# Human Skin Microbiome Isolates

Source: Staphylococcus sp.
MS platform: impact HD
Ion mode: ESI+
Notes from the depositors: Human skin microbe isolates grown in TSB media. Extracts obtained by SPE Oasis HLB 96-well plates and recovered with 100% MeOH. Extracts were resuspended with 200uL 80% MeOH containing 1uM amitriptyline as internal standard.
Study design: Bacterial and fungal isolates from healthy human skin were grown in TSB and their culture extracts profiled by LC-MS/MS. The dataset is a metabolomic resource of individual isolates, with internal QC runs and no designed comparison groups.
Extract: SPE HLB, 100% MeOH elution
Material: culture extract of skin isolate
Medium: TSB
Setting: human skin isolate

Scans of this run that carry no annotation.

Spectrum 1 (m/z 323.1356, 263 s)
mz         rel. int.
---------------------
98.952     86
130.975    71
148.988    99
167.000    69
211.125    59
251.109    216
265.092    49
271.106    62
321.191    139
323.135    999

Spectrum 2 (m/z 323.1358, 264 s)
mz         rel. int.
---------------------
123.092    44
130.975    132
179.083    46
187.013    60
205.021    95
223.032    58
251.111    281
252.113    46
321.189    89
323.135    999

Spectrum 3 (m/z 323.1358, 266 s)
mz         rel. int.
---------------------
120.054    54
130.976    81
148.988    144
172.931    52
187.007    93
193.102    48
251.108    529
252.114    110
321.191    126
323.137    999

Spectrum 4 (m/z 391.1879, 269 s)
mz         rel. int.
---------------------
154.992    63
211.060    213
318.118    59
335.122    185
359.159    323
360.162    134
374.182    876
375.186    216
376.180    85
391.187    999

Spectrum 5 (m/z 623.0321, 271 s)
mz         rel. int.
---------------------
331.943    139
393.963    240
413.971    168
415.966    143
455.982    219
475.990    252
477.985    374
540.004    987
558.014    344
623.031    999

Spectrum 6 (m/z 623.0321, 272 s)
mz         rel. int.
---------------------
331.943    113
393.964    230
413.970    131
415.966    138
455.982    202
475.990    217
477.986    416
540.004    999
558.015    334
623.031    942

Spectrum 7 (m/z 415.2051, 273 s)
mz         rel. int.
---------------------
107.056    90
119.058    999
120.061    134
133.038    30
135.054    112

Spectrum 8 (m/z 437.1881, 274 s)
mz         rel. int.
---------------------
303.108    27
397.174    116
398.177    28
399.175    7
415.186    25
416.189    5
435.263    6
437.188    999

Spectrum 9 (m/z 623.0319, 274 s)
mz         rel. int.
---------------------
331.943    108
393.963    185
413.970    116
415.965    118
455.983    169
475.990    215
477.985    324
540.004    999
558.015    306
623.032    924

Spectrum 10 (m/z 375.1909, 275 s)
mz         rel. int.
---------------------
179.032    89
211.060    198
302.122    72
319.126    112
343.163    700
344.166    190
358.187    999
359.191    282
360.187    66
375.191    945

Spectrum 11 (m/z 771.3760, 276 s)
mz         rel. int.
---------------------
397.173    999
398.177    244
399.175    62
415.185    218
416.188    51

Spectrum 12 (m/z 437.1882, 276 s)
mz         rel. int.
---------------------
397.173    999
398.177    228
399.173    34
415.185    214
416.190    54
437.187    101
